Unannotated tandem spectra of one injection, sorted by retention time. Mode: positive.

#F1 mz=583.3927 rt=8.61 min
strong (>30%): 583.394
weak (<5%): 558.013

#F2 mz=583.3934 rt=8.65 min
strong (>30%): 583.394
weak (<5%): 583.275

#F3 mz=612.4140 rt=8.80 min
strong (>30%): 612.414
weak (<5%): 134.999 567.253

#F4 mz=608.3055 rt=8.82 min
strong (>30%): 200.951 226.955

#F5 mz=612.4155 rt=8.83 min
strong (>30%): 612.413

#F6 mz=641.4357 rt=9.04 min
strong (>30%): 641.435
weak (<5%): 135.004

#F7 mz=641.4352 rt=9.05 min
strong (>30%): 641.436

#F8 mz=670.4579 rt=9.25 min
strong (>30%): 670.458

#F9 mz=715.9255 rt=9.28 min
strong (>30%): 184.073
medium (5-30%): 264.269 204.089 520.513 186.077 138.055 126.055 282.280 265.273
weak (<5%): 127.059

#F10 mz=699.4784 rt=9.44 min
strong (>30%): 699.480

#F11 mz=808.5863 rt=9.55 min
strong (>30%): 808.589 146.982 625.518 749.514 184.074
medium (5-30%): 603.540 750.519 626.523 207.997 604.545 751.519 164.994 627.527 605.554
weak (<5%): 158.966 147.985

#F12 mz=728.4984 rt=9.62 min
strong (>30%): 728.499
medium (5-30%): 184.074 339.292

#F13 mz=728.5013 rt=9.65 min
strong (>30%): 728.500
medium (5-30%): 339.291 184.074
weak (<5%): 226.950

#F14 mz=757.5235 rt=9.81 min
strong (>30%): 184.074 757.520

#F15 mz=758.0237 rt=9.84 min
strong (>30%): 184.074 758.025
medium (5-30%): 185.077

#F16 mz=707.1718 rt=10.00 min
strong (>30%): 707.172
weak (<5%): 200.951

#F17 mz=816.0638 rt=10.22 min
strong (>30%): 184.074 816.067
medium (5-30%): 759.537 185.077 207.998 812.618
weak (<5%): 813.647 146.979

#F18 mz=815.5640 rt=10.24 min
strong (>30%): 184.073 815.567
medium (5-30%): 207.998 812.627 185.077 813.617
weak (<5%): 631.571 812.551 759.532

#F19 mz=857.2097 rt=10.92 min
strong (>30%): 855.211 857.207
medium (5-30%): 226.949 216.925

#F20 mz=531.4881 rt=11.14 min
strong (>30%): 531.488
medium (5-30%): 158.963 90.978 226.953
weak (<5%): 135.002

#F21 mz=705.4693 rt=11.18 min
strong (>30%): 637.483 638.487
medium (5-30%): 639.487 226.951 200.952 158.965 337.275
weak (<5%): 317.885

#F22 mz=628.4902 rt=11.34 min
strong (>30%): 560.503 561.505
medium (5-30%): 226.950 562.510 158.964

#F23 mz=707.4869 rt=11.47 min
strong (>30%): 639.499 640.502
medium (5-30%): 641.507

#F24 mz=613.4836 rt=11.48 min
strong (>30%): 613.485
weak (<5%): 216.922

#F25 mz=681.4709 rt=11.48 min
strong (>30%): 613.485 614.483
medium (5-30%): 615.490

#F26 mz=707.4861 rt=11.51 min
strong (>30%): 639.499 640.500
medium (5-30%): 641.508 200.952 705.511

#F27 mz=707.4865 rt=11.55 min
strong (>30%): 639.498 640.500
medium (5-30%): 641.506

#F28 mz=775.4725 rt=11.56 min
strong (>30%): 639.499 640.501
medium (5-30%): 641.505

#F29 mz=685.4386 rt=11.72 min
strong (>30%): 685.438

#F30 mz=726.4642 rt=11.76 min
strong (>30%): 685.438 686.442
medium (5-30%): 687.447

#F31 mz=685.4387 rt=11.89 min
strong (>30%): 615.497 685.439 616.502
medium (5-30%): 617.500 226.952 90.975
weak (<5%): 216.922 158.964

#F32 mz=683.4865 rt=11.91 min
strong (>30%): 615.499 616.500
medium (5-30%): 617.505

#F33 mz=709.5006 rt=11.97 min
strong (>30%): 641.514 642.518
medium (5-30%): 643.519 706.133
weak (<5%): 705.802

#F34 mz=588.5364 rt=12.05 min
strong (>30%): 588.537 587.551

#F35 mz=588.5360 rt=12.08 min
strong (>30%): 588.534 587.551
weak (<5%): 588.424

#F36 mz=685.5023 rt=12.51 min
strong (>30%): 617.514 618.515
medium (5-30%): 619.509

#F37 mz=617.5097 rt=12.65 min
strong (>30%): 615.581 617.512 540.007 477.990 558.020
medium (5-30%): 331.956 413.977

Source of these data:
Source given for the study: food metagenome
Instrument: maXis
Extract: ethanol-water (19:1)
Strain: Empire brand, raised without antibiotics
Method: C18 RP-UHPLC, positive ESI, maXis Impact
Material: ground meat
Project: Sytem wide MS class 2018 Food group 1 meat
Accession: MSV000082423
